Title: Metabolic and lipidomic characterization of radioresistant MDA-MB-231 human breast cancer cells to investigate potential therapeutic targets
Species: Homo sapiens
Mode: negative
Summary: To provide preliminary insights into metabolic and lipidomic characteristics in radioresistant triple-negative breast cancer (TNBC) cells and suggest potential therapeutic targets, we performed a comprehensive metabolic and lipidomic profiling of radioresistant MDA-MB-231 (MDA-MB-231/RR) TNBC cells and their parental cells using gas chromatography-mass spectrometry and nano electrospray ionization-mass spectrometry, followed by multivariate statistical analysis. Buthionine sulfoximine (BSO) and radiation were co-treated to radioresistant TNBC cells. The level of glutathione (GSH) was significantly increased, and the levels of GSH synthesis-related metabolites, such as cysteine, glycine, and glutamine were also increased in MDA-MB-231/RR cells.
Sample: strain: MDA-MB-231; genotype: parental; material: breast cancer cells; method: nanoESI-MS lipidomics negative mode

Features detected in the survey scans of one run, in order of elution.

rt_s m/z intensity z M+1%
1 580.0 3.1e3 - -
1 581.9 2.7e3 - -
2 592.4 3.6e3 - -
2 1038.7 2.4e3 - -
2 565.7 6.1e3 - -
2 1014.5 2.6e3 1 68
2 509.0 6.2e3 - -
2 719.6 3.2e3 - -
2 774.5 2.8e3 - -
2 552.5 2.6e3 - -
2 1065.4 3.3e3 - -
2 760.6 6.5e3 - -
2 561.7 5.0e3 - -
2 1041.5 2.6e3 - -
2 840.6 2.5e3 - -
2 616.6 2.5e3 - -
3 759.2 3.7e3 - -
3 534.4 4.1e3 - -
3 577.8 3.5e3 - -
3 508.2 2.9e3 - -
3 888.4 2.8e3 - -
3 538.4 5.0e3 - -
3 578.3 3.4e3 - -
3 549.0 2.6e3 - -
3 784.3 3.8e3 - -
3 606.4 3.4e3 - -
3 790.0 2.7e3 - -
3 614.8 2.7e3 - -
3 623.0 2.6e3 - -
3 592.2 4.1e3 - -
3 568.8 2.9e3 - -
3 762.2 2.9e3 - -
3 804.6 2.8e3 - -
3 581.7 2.5e3 - -
3 718.6 4.7e3 - -
3 816.5 3.2e3 - -
4 886.6 6.0e3 - -
4 565.8 5.7e3 - -
4 595.0 4.9e3 - -
4 567.4 3.5e3 - -
